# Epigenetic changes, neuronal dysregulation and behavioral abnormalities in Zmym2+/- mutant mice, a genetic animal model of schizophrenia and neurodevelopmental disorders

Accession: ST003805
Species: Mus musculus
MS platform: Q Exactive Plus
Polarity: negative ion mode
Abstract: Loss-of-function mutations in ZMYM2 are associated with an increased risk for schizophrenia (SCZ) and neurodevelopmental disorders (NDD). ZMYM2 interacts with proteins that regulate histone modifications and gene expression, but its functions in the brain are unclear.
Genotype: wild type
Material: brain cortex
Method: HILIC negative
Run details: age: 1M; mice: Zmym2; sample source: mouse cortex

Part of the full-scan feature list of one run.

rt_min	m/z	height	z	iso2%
3.48	299.202	1.7e5	-	-
3.48	160.912	7.9e5	-	-
3.48	157.087	1.3e5	-	-
3.49	131.071	6.7e5	-	-
3.49	213.016	4.0e5	1	-
3.50	73.030	2.6e5	-	-
3.50	124.007	3.1e5	-	-
3.51	97.988	7.5e5	-	-
3.51	115.997	4.4e5	-	-
3.52	113.022	2.5e5	-	-
3.52	187.981	1.7e5	-	-
3.52	99.006	1.4e5	-	-
3.52	94.981	4.8e5	-	-
3.52	115.997	4.6e5	-	-
3.52	157.012	3.5e5	1	-
3.53	124.992	4.4e5	-	-
3.53	85.027	3.6e5	-	-
3.53	228.997	2.8e5	1	-
3.53	147.030	1.5e5	-	-
3.54	152.002	3.4e5	-	-
3.55	126.003	5.1e5	1	-
3.55	79.957	4.6e5	-	-
3.55	71.050	1.6e5	-	-
3.56	97.988	7.3e5	-	-
3.56	250.001	1.4e5	-	-
3.56	208.985	1.1e6	1	7
3.56	76.970	9.3e5	-	-
3.56	94.981	7.1e5	-	-
3.56	245.067	1.5e5	-	-
3.56	171.078	1.5e5	-	-
3.56	201.026	1.4e5	-	-
3.57	189.088	4.4e5	-	-
3.57	115.077	2.2e5	-	-
3.57	264.109	1.4e5	-	-
3.57	158.082	1.2e5	-	-
3.57	407.281	2.2e5	-	-
3.57	145.014	1.5e5	-	-
3.57	136.937	1.3e5	-	-
3.58	190.055	1.1e6	-	-
3.58	217.003	6.7e5	-	-
3.58	600.324	3.3e5	1	-
3.58	127.051	2.7e5	-	-
3.58	425.111	2.1e5	-	-
3.58	142.051	2.0e5	-	-
3.58	148.044	1.9e5	-	-
3.58	74.025	1.9e5	-	-
3.58	141.980	1.8e5	-	-
3.58	206.011	1.7e5	-	-
3.58	202.109	1.6e5	-	-
3.58	271.988	1.7e5	-	-
3.59	182.046	2.1e5	-	-
3.59	564.999	1.2e5	-	-
3.59	94.981	9.8e5	-	-
3.59	169.018	5.5e5	-	-
3.59	95.934	1.2e5	-	-
3.59	96.976	1.2e5	-	-
3.59	105.019	1.3e5	-	-
3.60	599.321	1.0e6	-	-
3.60	127.051	6.6e5	-	-
3.60	71.014	3.6e5	-	-
3.60	95.997	2.8e5	-	-
3.60	418.001	2.6e5	-	-
3.60	133.014	2.3e5	-	-
3.60	233.103	1.7e5	-	-
3.61	126.987	5.8e5	-	-
3.61	128.035	5.6e5	-	-
3.61	73.029	2.6e5	-	-
3.61	106.981	6.7e5	-	-
3.62	619.291	6.3e5	1	-
3.62	188.057	1.5e5	-	-
3.62	597.305	1.3e5	-	-
3.62	94.981	1.3e6	-	-
3.63	228.052	5.4e5	1	-
3.63	242.176	5.1e5	1	-
3.63	571.290	2.9e5	-	-
3.63	97.988	6.0e5	-	-
3.63	353.234	1.8e5	1	-
3.63	253.050	1.6e5	-	-
3.63	188.093	1.6e5	-	-
3.64	106.981	1.1e6	-	-
3.64	176.039	2.4e5	-	-
3.64	72.009	2.2e5	-	-
3.64	131.035	1.5e5	-	-
3.64	163.061	1.6e5	-	-
3.66	281.997	1.2e5	-	-
3.66	73.118	1.5e5	-	-
3.66	117.019	1.3e5	-	-
3.67	106.981	1.4e6	-	-
3.67	374.037	5.6e5	-	-
3.67	123.672	2.4e5	-	-
3.67	119.054	2.3e5	-	-
3.67	521.034	1.9e5	-	-
3.68	81.953	1.3e6	-	-
3.68	251.018	8.0e5	-	-
3.68	73.029	2.7e5	-	-
3.68	137.025	2.5e5	-	-
3.68	136.008	2.1e5	-	-
3.68	626.065	2.0e5	-	-
3.68	80.965	5.7e5	-	-
3.68	427.127	2.6e5	-	-
3.69	624.068	6.3e5	-	-
3.69	749.086	4.0e5	-	-
3.69	250.026	3.6e5	-	-
3.69	501.047	3.6e5	-	-
3.69	196.025	1.0e6	1	-
3.69	133.051	4.6e5	-	-
3.69	97.041	2.8e5	-	-
3.70	73.118	1.7e5	-	-
3.70	80.957	1.7e5	-	-
3.70	93.035	1.6e5	-	-
3.71	78.919	2.8e5	-	-
3.71	396.127	1.3e5	-	-
3.71	147.066	7.1e5	-	-
3.71	130.087	3.1e5	-	-
3.71	110.044	3.0e5	-	-
3.71	190.036	2.3e5	-	-
3.72	292.059	9.3e5	-	-
3.72	146.059	8.7e5	-	-
3.72	80.917	4.1e5	-	-
3.72	97.041	2.7e5	-	-
3.73	131.083	7.1e5	-	-
3.73	97.988	5.3e5	-	-
3.73	98.025	4.4e5	-	-
3.73	86.025	3.9e5	-	-
3.73	142.038	2.7e5	-	-
3.73	107.025	2.5e5	-	-
3.73	78.919	3.8e5	-	-
3.73	99.056	3.5e5	-	-
3.73	115.040	2.0e5	-	-
3.73	286.978	1.8e5	-	-
3.74	123.992	1.3e6	-	-
3.74	84.046	1.2e6	-	-
3.74	130.051	9.4e5	-	-
3.74	227.065	4.0e5	-	-
3.74	114.056	1.6e5	-	-
3.74	313.113	9.5e5	1	-
3.74	129.056	2.1e5	-	-
3.74	407.282	1.8e5	-	-
3.74	167.044	1.6e5	-	-
3.75	124.999	1.1e6	-	-
3.75	131.083	6.7e5	-	-
3.75	163.040	4.9e5	-	-
3.75	375.951	2.8e5	-	-
3.75	447.130	2.3e5	-	-
3.75	174.089	2.3e5	-	-
3.75	564.998	1.8e5	-	-
3.75	453.928	1.4e5	-	-
3.75	309.113	8.1e5	1	-
3.75	181.029	7.9e5	1	-
3.75	418.001	3.5e5	-	-
3.75	257.076	2.5e5	-	-
3.75	319.027	1.7e5	-	-
3.75	489.117	1.5e5	-	-
3.76	203.020	5.6e5	-	-
3.76	485.132	6.3e5	-	-
3.76	484.136	1.8e5	-	-
3.77	208.985	6.2e5	-	-
3.77	92.928	5.5e5	-	-
3.77	189.004	2.2e5	-	-
3.77	205.018	2.0e5	-	-
3.77	108.013	1.6e5	-	-
3.77	182.997	1.4e5	-	-
3.77	174.955	1.4e5	-	-
3.77	252.066	2.6e5	-	-
3.77	311.902	1.7e5	-	-
3.77	370.870	1.5e5	-	-
3.78	181.966	1.3e6	-	-
3.78	286.912	1.2e6	-	-
3.78	233.924	1.2e6	1	6
3.78	292.892	7.3e5	-	-
3.78	310.902	6.9e5	-	-
3.78	234.922	6.7e5	-	-
3.78	268.902	5.4e5	-	-
3.78	288.909	5.1e5	-	-
3.78	246.940	4.5e5	-	-
3.78	183.963	4.1e5	-	-
3.78	270.899	2.0e5	-	-
3.78	293.891	1.5e5	-	-
3.78	201.088	1.4e5	-	-
3.78	211.932	1.2e5	-	-
3.78	210.932	1.1e6	-	-
3.78	74.025	7.4e5	-	-
3.78	254.034	5.5e5	-	-
3.78	209.934	2.9e5	-	-
3.78	122.976	2.3e5	-	-
3.78	389.168	2.3e5	-	-
3.78	173.958	2.0e5	-	-
3.78	287.912	1.6e5	-	-
3.78	486.136	1.5e5	-	-
3.78	199.073	1.4e5	-	-
3.78	376.968	1.4e5	-	-
3.78	364.890	1.3e5	-	-
3.79	94.925	6.9e5	-	-
3.79	332.147	1.9e5	-	-
3.79	119.947	1.5e5	-	-
3.79	247.014	1.3e5	-	-
3.79	297.824	1.3e5	-	-
3.79	217.120	3.2e5	-	-
3.79	244.130	2.2e5	-	-
3.79	187.109	1.7e5	-	-
3.79	168.836	1.6e5	-	-
3.80	187.049	2.1e5	-	-
3.80	380.147	1.9e5	-	-
3.80	91.029	1.4e6	-	-
3.80	92.928	1.4e6	-	-
3.80	267.074	8.0e5	-	-
3.80	164.039	3.8e5	-	-
3.80	381.085	3.6e5	-	-
3.80	135.031	2.4e5	-	-
3.80	255.822	1.4e5	-	-
3.80	74.025	1.2e6	-	-
3.80	154.062	3.7e5	-	-
3.80	171.028	2.2e5	-	-
3.80	155.002	1.3e5	-	-
3.81	128.999	8.5e5	-	-
3.81	201.038	8.3e5	-	-
3.81	222.012	7.6e5	-	-
3.81	148.991	3.2e5	-	-
3.81	250.094	2.4e5	-	-
3.81	280.979	1.7e5	-	-
3.81	187.018	1.6e5	-	-
3.81	364.913	1.3e5	-	-
3.81	313.006	4.0e5	-	-
3.81	96.922	2.6e5	-	-
3.81	155.046	2.3e5	-	-
3.81	189.034	2.1e5	-	-
3.81	154.018	2.0e5	-	-
3.81	201.802	1.7e5	-	-
3.81	283.006	1.6e5	-	-
3.82	205.029	2.2e5	-	-
3.82	251.104	1.2e5	-	-
3.82	197.808	1.4e6	-	-
3.82	195.811	1.0e6	-	-
3.82	146.983	2.4e5	-	-
3.82	132.993	1.8e5	-	-
3.82	444.242	1.4e5	-	-
3.83	199.805	6.4e5	-	-
3.83	223.029	6.2e5	-	-
3.83	165.838	1.7e5	-	-
3.83	128.999	1.1e6	-	-
3.83	293.034	9.6e5	1	-
3.83	72.943	9.3e5	-	-
3.83	160.062	8.2e5	-	-
3.83	130.996	7.9e5	-	-
3.83	225.026	7.0e5	-	-
3.83	115.021	4.3e5	-	-
3.83	116.035	3.7e5	-	-
3.83	270.976	3.5e5	-	-
3.83	227.023	2.4e5	-	-
3.83	163.840	2.3e5	-	-
3.83	318.131	1.7e5	-	-
3.83	163.025	1.3e5	-	-
3.83	241.005	1.3e5	-	-
3.83	232.119	1.3e5	-	-
3.83	222.016	1.4e6	-	-
3.83	70.946	1.2e6	-	-
3.83	94.925	1.0e6	-	-
3.83	134.895	8.1e5	-	-
3.83	247.041	7.1e5	-	-
3.83	223.017	3.7e5	-	-
3.83	325.019	3.2e5	-	-
3.83	305.069	2.5e5	-	-
3.83	203.104	1.8e5	-	-
3.83	74.940	1.8e5	-	-
3.83	489.281	1.7e5	-	-
3.83	425.111	1.7e5	-	-
3.83	161.057	1.6e5	-	-
3.83	319.056	1.5e5	-	-
3.83	172.830	1.4e5	-	-
3.83	145.014	1.4e5	-	-
3.83	186.794	1.3e5	-	-
3.84	223.009	6.7e5	-	-
3.84	582.282	5.6e5	1	-
3.84	170.834	2.3e5	-	-
3.84	142.999	2.1e5	-	-
3.84	138.056	1.7e5	-	-
3.84	194.994	1.5e5	-	-
3.84	126.020	1.3e6	-	-
3.84	525.348	1.2e6	1	-
3.84	129.019	7.0e5	-	-
3.84	162.839	4.8e5	-	-
3.84	321.131	3.8e5	-	-
3.84	293.176	3.0e5	-	-
3.84	471.336	2.8e5	-	-
3.84	72.993	2.1e5	-	-
3.84	249.038	2.1e5	-	-
3.84	304.152	1.7e5	-	-
3.84	100.040	1.6e5	-	-
3.84	546.304	1.5e5	-	-
3.84	317.059	1.3e5	-	-
3.84	327.016	1.3e5	-	-
3.84	413.086	1.3e5	-	-
3.85	464.303	3.6e5	-	-
3.85	350.110	3.1e5	-	-
3.85	461.268	2.6e5	-	-
3.85	344.147	2.3e5	-	-
3.85	455.086	2.1e5	-	-
3.85	528.282	1.7e5	-	-
3.85	143.046	1.5e5	-	-
3.85	531.322	2.9e5	-	-
3.85	146.867	2.7e5	-	-
3.85	504.304	2.6e5	-	-
3.85	593.343	1.3e5	-	-
3.86	128.029	3.2e5	-	-
3.86	145.051	1.9e5	-	-
3.86	132.868	1.3e5	-	-
3.86	131.046	1.1e6	-	-
3.86	584.279	2.0e5	-	-
3.86	529.294	1.2e5	-	-
3.87	129.019	1.0e6	-	-
3.87	128.030	5.7e5	-	-
3.87	144.870	1.7e5	-	-
3.87	465.306	1.4e5	-	-
3.87	332.058	1.4e5	-	-
3.87	92.928	1.5e6	-	-
3.87	128.999	8.8e5	-	-
3.87	487.284	4.3e5	1	-
3.87	160.842	4.2e5	-	-
3.87	136.892	2.5e5	-	-
3.87	503.279	2.0e5	-	-
3.87	164.836	1.2e5	-	-
3.87	526.286	5.1e5	1	-
3.87	174.017	4.4e5	-	-
3.87	135.032	2.8e5	-	-
3.87	110.985	2.7e5	-	-
3.87	217.791	2.4e5	-	-
3.87	584.245	1.8e5	-	-
3.87	361.174	1.6e5	-	-
3.87	260.060	1.5e5	-	-
3.87	272.089	1.2e5	-	-
3.88	185.022	1.4e6	1	-
3.88	278.070	2.9e5	-	-
3.88	212.024	1.5e5	-	-
3.88	231.099	3.4e5	-	-
3.88	254.080	3.0e5	-	-
3.88	219.101	1.7e5	-	-
3.88	218.414	1.7e5	-	-
3.89	94.925	1.0e6	-	-
3.89	220.108	4.9e5	-	-
3.89	113.036	1.3e6	-	-
3.89	114.020	1.1e6	-	-
3.89	322.078	5.0e5	-	-
3.89	127.023	2.0e5	-	-
3.89	89.044	1.9e5	-	-
3.90	400.055	1.9e5	-	-
3.90	321.081	1.7e5	-	-
3.90	419.013	1.7e5	-	-
3.90	190.072	1.6e5	-	-
3.90	97.988	3.3e5	-	-
3.90	203.068	2.4e5	-	-
3.90	95.025	2.3e5	-	-
3.90	144.030	1.3e6	1	-
3.90	204.088	5.2e5	-	-
3.90	73.029	2.9e5	-	-
3.90	345.142	2.6e5	-	-
3.90	173.057	2.5e5	-	-
3.90	152.884	2.3e5	-	-
3.90	132.050	1.3e5	-	-
3.91	150.887	2.1e5	-	-
3.91	268.801	1.5e5	-	-
3.91	154.948	1.4e6	-	-
3.91	286.912	8.8e5	-	-
3.91	233.924	7.9e5	1	-
3.91	292.892	6.2e5	-	-
3.91	234.922	5.0e5	-	-
3.91	76.970	4.6e5	-	-
3.91	246.941	3.6e5	-	-
3.91	288.909	3.5e5	-	-
3.91	268.902	2.6e5	-	-
3.92	124.999	1.1e6	-	-
3.92	129.019	1.1e6	-	-
3.92	310.902	6.6e5	-	-
3.92	370.870	2.0e5	-	-
3.92	121.030	2.0e5	-	-
3.92	293.891	1.3e5	-	-
3.92	97.988	5.2e5	-	-
3.92	300.040	2.7e5	-	-
3.92	119.947	2.3e5	-	-
3.93	106.981	3.9e5	-	-
3.93	229.008	1.2e5	-	-
3.93	185.994	7.7e5	1	36
3.93	73.029	5.5e5	-	-
3.93	94.981	4.7e5	-	-
3.94	128.031	6.8e5	-	-
3.94	160.912	5.5e5	-	-
3.94	99.009	4.2e5	-	-
3.94	101.024	3.7e5	-	-
3.94	302.001	1.9e5	-	-
3.94	208.985	1.8e5	-	-
3.94	361.968	1.5e5	-	-
3.94	97.988	5.2e5	-	-
3.94	279.060	8.2e5	1	-
3.94	158.912	5.9e5	-	-
3.94	127.051	3.9e5	-	-
3.94	210.039	2.4e5	-	-
3.94	150.017	1.4e5	-	-
3.95	123.992	1.3e6	1	-
3.95	213.013	7.9e5	1	-
3.95	282.071	2.1e5	1	-
3.95	275.032	1.5e5	-	-
